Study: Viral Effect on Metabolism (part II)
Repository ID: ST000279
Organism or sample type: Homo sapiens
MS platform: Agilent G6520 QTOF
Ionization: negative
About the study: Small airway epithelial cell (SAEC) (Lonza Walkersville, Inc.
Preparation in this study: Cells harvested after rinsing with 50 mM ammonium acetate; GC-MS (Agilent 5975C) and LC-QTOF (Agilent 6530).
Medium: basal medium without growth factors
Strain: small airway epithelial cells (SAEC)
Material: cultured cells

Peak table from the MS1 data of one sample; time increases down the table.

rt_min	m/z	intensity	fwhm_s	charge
24.08	260.920	1.4e3	30	-
24.10	98.952	1.8e3	281	-
24.12	196.993	1.1e3	23	-
24.13	476.839	1.4e3	146	-
24.15	578.814	1.2e3	165	1
24.17	582.367	9.9e2	86	-
24.18	193.054	2.1e3	38	-
24.18	435.288	1.1e3	13	-
24.18	354.855	1.1e3	71	-
24.22	176.974	1.1e3	8	-
24.22	423.273	1.0e3	58	-
24.22	448.987	1.0e3	47	-
24.23	247.056	3.0e3	51	-
24.23	270.881	1.8e3	139	-
24.27	196.908	1.2e3	14	-
24.27	255.022	1.1e3	41	-
24.28	263.039	1.2e3	23	-
24.28	280.903	9.9e2	18	-
24.32	249.023	2.1e3	41	-
24.32	260.917	1.5e3	16	-
24.33	114.926	1.4e3	92	-
24.35	227.201	1.1e3	53	-
24.37	609.354	1.1e3	45	-
24.38	318.148	9.8e2	21	-
24.42	196.904	1.4e3	22	-
24.43	318.887	1.4e3	93	-
24.48	253.066	1.2e3	13	-
24.52	198.956	1.6e3	15	-
24.52	318.887	1.4e3	39	-
24.52	204.913	1.2e3	135	-
24.52	132.998	1.1e3	25	-
24.53	440.871	2.4e3	263	-
24.55	312.984	1.5e3	8	-
24.55	364.889	1.1e3	88	-
24.57	116.999	1.2e3	11	-
24.58	196.904	1.4e3	20	-
24.63	398.862	2.0e3	224	-
24.65	434.970	1.4e3	165	-
24.65	253.071	1.4e3	23	-
24.65	254.956	1.1e3	10	-
24.67	311.902	1.5e3	130	-
24.68	255.023	1.2e3	56	-
24.68	271.083	1.1e3	7	-
24.68	176.979	1.0e3	12	-
24.70	271.028	1.7e3	46	-
24.72	439.874	1.3e3	143	-
24.75	473.278	1.3e3	55	-
24.75	780.027	1.1e3	246	-
24.75	314.880	1.1e3	11	-
24.75	337.234	9.8e2	39	-
24.80	414.872	2.2e3	224	-
24.80	459.314	1.1e3	12	-
24.82	288.911	2.0e3	134	-
24.82	412.823	1.6e3	168	-
24.82	312.900	1.1e3	121	-
24.83	132.996	1.0e3	6	-
24.85	192.903	2.3e3	351	-
24.85	395.867	2.2e3	214	-
24.85	196.994	1.3e3	70	-
24.85	176.976	1.2e3	7	-
24.87	196.905	1.6e3	45	-
24.87	535.808	1.1e3	38	-
24.88	476.338	1.1e3	12	-
24.90	215.035	1.0e3	68	-
24.92	270.881	1.9e3	89	-
24.92	209.069	1.6e3	123	-
24.95	263.040	1.2e3	22	-
24.97	983.995	1.6e3	38	1
25.05	253.067	1.3e3	7	-
25.05	476.333	1.2e3	29	-
25.05	167.025	1.1e3	10	-
25.07	210.918	3.3e3	9	-
25.07	435.284	1.2e3	56	-
25.08	94.981	1.1e3	103	-
25.08	205.053	9.9e2	92	-
25.10	380.902	1.4e3	52	-
25.10	441.871	1.0e3	64	-
25.11	214.913	2.1e3	104	-
25.11	134.972	1.8e3	152	-
25.15	253.072	1.5e3	8	-
25.15	171.138	1.3e3	92	-
25.15	312.896	1.2e3	8	-
25.16	330.998	1.2e3	60	-
25.18	456.831	1.7e3	227	1
25.18	198.954	1.4e3	58	-
25.21	259.921	1.9e3	301	-
25.25	198.957	1.3e3	8	-
25.25	430.833	1.1e3	84	-
25.28	116.998	1.1e3	25	-
25.30	370.868	2.4e3	181	-
25.30	253.068	1.4e3	19	-
25.40	435.283	1.1e3	19	-
25.43	534.807	1.9e3	187	-
25.45	168.964	1.3e3	58	-
25.48	116.998	1.1e3	7	-
25.50	475.841	1.8e3	175	-
25.50	195.032	1.1e3	65	-
25.51	214.914	2.4e3	97	-
25.56	249.023	2.3e3	79	-
25.58	461.291	9.9e2	4	-
